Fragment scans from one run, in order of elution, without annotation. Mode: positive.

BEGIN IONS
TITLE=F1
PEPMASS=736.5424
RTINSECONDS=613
104.1100 75
184.0771 78
283.1730 62
283.2621 999
284.2696 76
310.2647 69
312.2987 78
328.2881 69
424.3304 72
474.3960 83
495.2618 141
498.3637 65
551.3317 198
648.4236 81
663.4526 166
734.6442 153
END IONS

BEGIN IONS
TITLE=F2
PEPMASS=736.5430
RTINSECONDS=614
134.0886 114
184.0729 413
185.0747 239
264.1288 100
283.2627 999
284.2686 438
309.2248 135
309.2757 191
310.2855 286
383.1362 171
457.3146 100
474.3737 146
495.2544 186
496.2747 155
522.4005 100
551.3262 408
575.4512 121
607.4087 231
608.3950 146
663.4464 186
664.4601 155
734.5240 108
734.6455 190
END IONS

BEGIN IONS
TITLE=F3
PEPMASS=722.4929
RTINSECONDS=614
439.2034 67
440.2048 22
495.2646 323
496.2671 116
551.3278 366
552.3317 122
607.3907 241
608.3961 115
609.3974 25
663.4544 96
664.4547 45
685.4351 999
686.4402 44
END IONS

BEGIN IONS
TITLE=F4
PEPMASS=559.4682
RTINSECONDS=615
133.1089 12
152.0876 12
165.0137 9
175.1094 12
219.1804 11
269.2449 159
270.2505 29
306.2668 11
337.1313 13
559.4686 999
END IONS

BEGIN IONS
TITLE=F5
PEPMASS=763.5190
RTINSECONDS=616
95.0591 26
99.0999 24
100.0827 26
101.0759 999
102.0759 86
102.1325 388
103.1359 128
184.0745 77
185.0776 40
197.0818 23
203.1856 22
309.2742 26
551.3159 40
621.4437 21
END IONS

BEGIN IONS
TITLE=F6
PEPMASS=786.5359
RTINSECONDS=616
123.0957 88
124.0909 999
125.0938 98
126.0871 35
184.0745 256
439.2027 34
440.2018 21
495.2702 149
496.2685 56
551.3270 159
552.3323 53
607.3063 23
607.3834 121
608.3738 31
663.4561 68
664.4578 48
783.6476 34
END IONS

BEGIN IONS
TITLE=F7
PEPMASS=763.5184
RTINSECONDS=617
101.0777 999
102.1325 539
103.1382 44
109.1027 53
120.9720 42
125.0017 41
184.0734 261
207.1008 40
231.1767 35
249.1673 36
295.1169 61
309.2832 42
357.0191 44
438.3470 39
443.3083 37
498.3774 35
546.3864 35
551.3450 50
559.4755 36
625.5181 35
END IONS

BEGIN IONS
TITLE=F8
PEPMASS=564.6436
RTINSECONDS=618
212.2155 7
256.3006 6
281.2584 6
282.2752 9
284.3282 5
285.3264 8
300.3299 7
310.3142 10
312.3625 8
328.3531 16
352.3630 7
561.3054 5
561.3954 8
562.6326 17
564.6410 999
END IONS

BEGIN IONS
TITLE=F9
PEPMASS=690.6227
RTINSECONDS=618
138.1001 57
151.1029 55
222.2317 66
283.2636 825
284.2641 215
308.2959 57
309.2825 155
310.2938 94
361.2726 57
386.2625 57
411.3097 109
434.2985 69
686.4270 150
687.4456 999
688.4472 258
END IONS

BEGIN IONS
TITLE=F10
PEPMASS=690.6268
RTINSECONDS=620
120.0751 137
133.0963 108
153.1099 121
177.1136 205
211.1298 97
215.0607 106
267.1216 99
274.2742 119
283.2631 878
284.2701 220
309.2787 999
310.2873 227
328.3604 213
377.3499 128
686.4379 246
687.3112 99
687.3487 189
687.4525 933
687.5948 196
688.4418 343
690.6349 354
END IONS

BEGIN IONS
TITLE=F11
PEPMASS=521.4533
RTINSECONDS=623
212.2410 7
244.2648 6
268.2741 7
268.2997 43
270.2780 10
270.3166 26
272.3007 6
282.3023 9
282.3153 12
284.3257 9
296.3311 20
298.2701 7
298.3101 9
339.3731 9
352.3625 23
356.3905 13
370.3701 11
416.0360 7
521.4542 999
END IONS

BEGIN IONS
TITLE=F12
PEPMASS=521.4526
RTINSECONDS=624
233.1131 8
239.2353 14
240.2357 7
242.2805 10
255.2596 6
256.3067 7
267.2661 12
268.3041 16
270.3170 36
271.3235 8
282.3040 7
284.3360 10
296.3318 20
298.3099 8
323.1382 8
323.3495 6
328.3517 9
352.3636 17
352.3986 6
370.3650 8
506.5580 15
519.5590 13
521.4521 999
END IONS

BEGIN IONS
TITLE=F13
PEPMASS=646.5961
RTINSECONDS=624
113.0759 61
165.1650 60
178.0976 55
195.1242 55
234.1947 76
243.1254 68
283.2619 999
284.2607 117
285.2821 84
309.2827 167
340.3334 55
340.3939 62
345.2476 55
395.2265 60
434.3425 53
438.1741 59
606.6529 51
643.4905 72
END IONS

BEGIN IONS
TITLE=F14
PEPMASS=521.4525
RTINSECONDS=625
135.0803 10
239.2336 17
240.2405 10
242.2579 8
268.2945 11
270.2775 24
270.3174 34
271.3173 7
282.2776 8
284.3264 11
296.3236 9
297.2318 7
298.3123 13
303.1113 7
309.3141 7
326.3427 6
328.3456 10
352.3604 16
354.2723 6
370.3590 22
442.5032 7
506.5226 7
521.4528 999
END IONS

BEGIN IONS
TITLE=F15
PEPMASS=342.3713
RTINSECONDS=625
97.1078 113
114.1161 98
142.1617 58
156.1774 86
157.1791 55
170.1770 49
184.2009 50
197.0758 66
212.2376 113
214.2590 59
217.2482 48
227.2569 46
254.2845 999
255.2877 186
256.3052 64
257.2951 54
258.1747 49
268.2894 80
272.2939 873
273.2994 245
274.3088 46
282.3139 190
283.3242 111
299.3598 54
310.3445 126
340.3914 696
342.3737 122
END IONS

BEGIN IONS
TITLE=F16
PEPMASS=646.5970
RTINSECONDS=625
283.2615 999
284.2634 86
293.1834 66
302.0934 60
309.2788 727
310.2791 264
317.2765 86
327.1472 66
354.3329 59
433.3813 62
437.1627 61
644.5986 61
646.5972 94
END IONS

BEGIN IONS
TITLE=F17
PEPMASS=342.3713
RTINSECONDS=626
100.1155 25
142.1607 44
149.0456 33
173.0759 29
184.2134 27
199.2228 26
212.2393 37
226.2596 35
254.2845 999
255.2865 175
256.3002 66
257.3050 36
272.2939 431
273.2904 42
282.1373 24
282.3130 115
283.3265 35
296.3328 35
298.3391 39
300.3266 35
310.3414 37
340.3924 351
342.3754 100
END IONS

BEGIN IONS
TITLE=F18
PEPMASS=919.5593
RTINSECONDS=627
477.2605 257
478.2614 69
491.2441 102
504.2461 69
506.2224 72
506.2637 277
507.2715 201
518.2254 100
519.2378 70
519.2708 79
520.2417 76
520.2816 70
531.2354 57
534.2547 117
535.2385 154
535.2700 162
536.2411 180
562.2627 57
563.2641 280
564.2651 134
565.2656 132
578.2852 488
579.2877 214
591.2547 185
592.2578 103
604.2700 243
605.2620 77
609.2678 59
622.2806 446
623.2825 201
624.2785 63
651.2770 81
901.5494 278
902.5494 204
903.5529 159
919.5553 999
END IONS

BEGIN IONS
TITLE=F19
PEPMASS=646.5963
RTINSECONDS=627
195.1201 227
207.1025 82
283.2619 505
284.2614 99
309.2747 999
310.2804 254
311.2802 161
312.3671 81
479.2696 73
END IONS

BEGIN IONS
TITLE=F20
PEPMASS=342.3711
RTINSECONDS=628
100.1182 55
128.1485 52
138.8989 35
156.1563 41
162.1410 39
170.1930 66
198.2292 66
206.0113 54
226.2593 44
240.2692 89
254.2865 999
255.2840 217
256.2784 48
256.2993 44
272.2924 475
272.3428 44
273.3025 148
282.3152 207
310.2895 40
310.3408 87
311.3534 38
340.3507 39
340.3922 364
342.3728 144
END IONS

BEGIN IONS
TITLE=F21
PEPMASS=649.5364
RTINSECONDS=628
166.1238 8
181.0834 7
237.1216 7
283.2646 19
284.3016 18
285.2966 9
296.3303 7
311.2934 7
328.3536 9
340.3435 7
340.3956 11
370.3616 13
384.1552 7
481.3401 14
618.6138 9
632.6807 8
646.7103 10
647.4215 11
647.5097 7
647.7175 16
649.5374 999
END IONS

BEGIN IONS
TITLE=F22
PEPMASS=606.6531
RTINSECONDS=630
95.0897 11
142.1318 11
149.1078 13
163.1374 17
179.1465 10
200.2052 11
267.2276 16
267.2711 50
284.3281 26
285.3301 12
296.3318 104
300.3224 20
310.3469 14
317.2183 11
323.3318 90
324.3282 19
325.3472 17
328.3705 11
338.3806 14
340.3969 29
341.3864 13
352.3536 18
352.3877 69
353.0898 11
353.3771 15
353.3991 18
370.3675 23
370.3991 12
372.1946 12
544.9388 11
590.6027 11
590.6594 46
591.6648 12
604.5854 15
604.6445 41
606.6524 999
END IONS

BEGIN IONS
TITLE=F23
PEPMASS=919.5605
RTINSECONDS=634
476.2574 85
477.2594 27
503.2396 53
504.2445 27
513.2231 25
518.2263 32
531.2367 170
532.2414 38
559.2337 53
560.2490 23
591.2598 999
592.2646 412
593.2649 84
609.2759 44
659.2875 154
660.3002 80
661.3057 22
676.2863 36
677.2990 453
678.3020 157
679.3072 24
869.5153 20
888.5379 22
901.5549 20
915.7173 46
916.7208 63
917.7095 33
919.5624 191
END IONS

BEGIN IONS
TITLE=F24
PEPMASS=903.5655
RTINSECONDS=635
459.2180 51
460.2237 185
461.2275 103
462.2411 25
473.2399 25
492.2500 206
493.2554 66
505.2240 108
506.2220 42
515.2440 75
519.2406 279
520.2449 978
521.2474 276
522.2469 36
533.2567 38
546.2621 32
547.2692 89
548.2779 197
549.2795 60
575.2628 145
576.2625 61
578.2851 34
593.2738 122
594.2766 38
605.2808 25
606.2833 852
607.2861 306
608.2927 81
635.2845 122
636.2916 69
703.3472 54
885.5574 106
886.5570 228
887.5560 99
888.5662 40
903.5649 999
END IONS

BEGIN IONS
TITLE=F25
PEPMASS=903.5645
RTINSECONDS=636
459.2184 33
460.2246 224
461.2289 67
492.2503 225
493.2518 92
505.2227 111
506.2260 43
515.2435 58
519.2372 303
520.2450 999
521.2495 306
522.2524 64
533.2527 53
547.2681 56
548.2762 186
549.2804 64
574.2567 27
575.2644 140
576.2687 42
578.2883 26
591.2596 24
592.2690 24
593.2744 135
594.2781 50
606.2830 831
607.2859 320
608.2899 78
635.2855 149
636.2902 52
703.3466 62
704.3536 29
885.5535 88
886.5635 233
887.5623 113
888.5670 42
903.5651 843
END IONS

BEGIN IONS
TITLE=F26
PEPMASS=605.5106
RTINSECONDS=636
267.2715 7
283.2625 6
323.3301 7
437.3237 8
605.5106 999
END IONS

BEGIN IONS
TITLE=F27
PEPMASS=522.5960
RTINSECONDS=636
110.1086 18
123.1159 16
143.1331 14
197.0614 13
239.2345 17
242.2849 11
244.1312 13
257.3118 12
268.3029 52
270.1897 20
270.2782 14
270.3170 61
271.3113 14
282.3102 18
283.2596 12
296.3326 27
298.3503 14
300.3239 21
301.3261 12
315.0838 12
323.3334 31
328.3642 13
338.3716 24
340.3966 19
352.3602 23
353.3463 11
354.3740 29
356.3909 18
370.3586 29
394.4464 12
506.5658 25
520.5751 99
522.5950 999
END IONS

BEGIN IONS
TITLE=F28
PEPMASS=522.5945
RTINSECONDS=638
97.0970 14
109.0949 11
109.1139 11
168.1400 12
214.2507 12
224.2361 10
239.2331 15
254.2896 11
256.3023 19
268.2998 35
269.3114 11
270.3161 78
272.3073 17
286.3090 14
296.3305 19
300.3248 48
323.3294 20
324.3751 10
328.3566 21
329.3689 13
334.3479 12
338.3708 13
352.3519 22
356.3825 13
357.3915 19
370.3667 31
370.4062 15
426.4071 11
506.5626 20
507.5566 14
520.5825 52
522.5940 999
END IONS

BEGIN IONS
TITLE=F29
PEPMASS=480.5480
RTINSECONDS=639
105.0772 17
135.1214 14
202.2196 18
228.2690 20
256.2840 17
282.3090 18
284.3283 19
328.3590 20
353.3690 17
356.3878 131
357.3892 24
375.1949 17
391.3114 13
480.5485 999
END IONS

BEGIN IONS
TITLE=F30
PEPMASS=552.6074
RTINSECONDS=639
95.0862 23
181.1035 27
186.1945 23
197.0547 21
211.2021 21
223.0607 22
225.0614 24
226.2616 21
265.1525 26
267.2659 152
268.2732 91
269.2767 32
272.3004 118
273.2940 25
284.3304 78
296.3312 338
297.2782 26
297.3342 117
298.3114 30
298.3454 34
300.3221 57
314.3640 30
325.3717 25
338.3731 41
352.3966 22
356.3909 168
357.3799 31
367.4154 25
394.4529 21
534.4611 25
534.5916 58
549.5660 34
550.4445 29
550.4816 45
550.6266 999
552.6053 773
END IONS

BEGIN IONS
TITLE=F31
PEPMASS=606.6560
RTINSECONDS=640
100.1207 12
219.2123 10
245.2263 10
265.2505 12
267.2683 45
268.2950 13
282.3119 19
284.2968 13
284.3231 20
285.3422 18
296.3281 54
299.3043 10
300.3296 12
321.3144 11
323.3257 46
324.3384 18
326.3738 19
338.2762 10
340.3932 19
352.3895 46
354.3640 10
400.3847 13
508.5665 10
522.6053 10
551.3226 12
562.3746 9
590.5833 11
590.6724 16
591.6630 14
604.4199 13
604.6381 38
606.6539 999
END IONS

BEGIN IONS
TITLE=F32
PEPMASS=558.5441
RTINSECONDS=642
149.0659 351
203.1433 397
209.0782 357
283.2698 999
284.2763 410
338.3881 476
427.3582 370
555.4935 390
556.5453 602
END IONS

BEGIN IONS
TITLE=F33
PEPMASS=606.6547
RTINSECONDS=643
95.0911 15
229.0764 11
251.1248 12
265.2477 10
267.1165 10
267.2690 65
268.2610 11
282.3287 12
283.2672 16
284.2632 26
284.3360 17
291.1659 11
295.3054 9
296.3279 41
297.3269 9
298.3142 17
300.3253 17
322.3729 13
323.3318 64
338.3746 18
341.4063 14
352.3931 41
353.3825 10
354.3732 14
356.3907 11
370.3665 26
535.4580 13
536.4695 21
590.6555 24
591.7112 14
603.4525 10
603.4951 15
603.5490 12
604.6352 19
604.6777 21
606.6552 999
END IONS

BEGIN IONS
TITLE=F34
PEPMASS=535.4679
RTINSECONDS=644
284.3314 29
285.3323 5
535.4679 999
END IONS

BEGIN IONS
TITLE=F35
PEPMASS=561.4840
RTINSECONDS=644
283.2597 7
284.3325 17
312.3590 9
340.3954 5
393.2942 5
559.5145 15
561.4847 999
END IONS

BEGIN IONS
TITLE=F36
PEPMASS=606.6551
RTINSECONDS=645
109.1099 13
169.0416 11
254.2517 12
262.2532 10
267.2648 39
268.2703 27
282.3202 19
283.2642 44
284.3347 16
285.3198 10
296.3298 59
323.3346 38
324.3394 11
338.3704 19
340.3921 34
352.3935 58
353.3924 39
354.3730 23
433.2487 12
535.4811 26
535.5522 12
536.4779 50
537.4723 13
590.6580 20
604.5210 16
604.6171 20
604.6500 29
606.6517 999
END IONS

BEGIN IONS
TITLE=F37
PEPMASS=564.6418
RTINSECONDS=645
256.3004 6
284.3327 9
312.3623 12
340.3918 7
561.4836 126
562.4860 103
562.6261 11
564.6416 999
END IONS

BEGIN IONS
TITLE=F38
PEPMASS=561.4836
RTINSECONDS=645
256.2961 10
284.3300 9
312.3653 12
340.3958 5
559.5189 13
561.4836 999
END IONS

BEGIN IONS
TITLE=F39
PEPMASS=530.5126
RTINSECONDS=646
239.2338 24
283.2622 999
284.2680 175
528.5483 21
END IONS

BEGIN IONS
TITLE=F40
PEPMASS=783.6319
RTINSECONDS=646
124.0891 19
125.0019 15
146.9810 24
184.0740 356
201.1676 14
208.9918 13
311.2942 30
312.2936 29
313.2927 16
341.2589 13
525.3448 14
527.4165 13
535.4719 14
575.5078 17
577.5132 16
598.4787 18
599.4843 27
772.2850 14
781.5361 31
783.6312 999
END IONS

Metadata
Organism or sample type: Trachymyrmex septentrionalis
Acquired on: impact
Study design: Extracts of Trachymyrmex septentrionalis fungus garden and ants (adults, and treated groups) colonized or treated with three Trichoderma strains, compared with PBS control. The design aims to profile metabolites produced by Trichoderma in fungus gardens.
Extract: dichloromethane-methanol 2:1
Treatment: Trichoderma sp. JKS1921
Dataset: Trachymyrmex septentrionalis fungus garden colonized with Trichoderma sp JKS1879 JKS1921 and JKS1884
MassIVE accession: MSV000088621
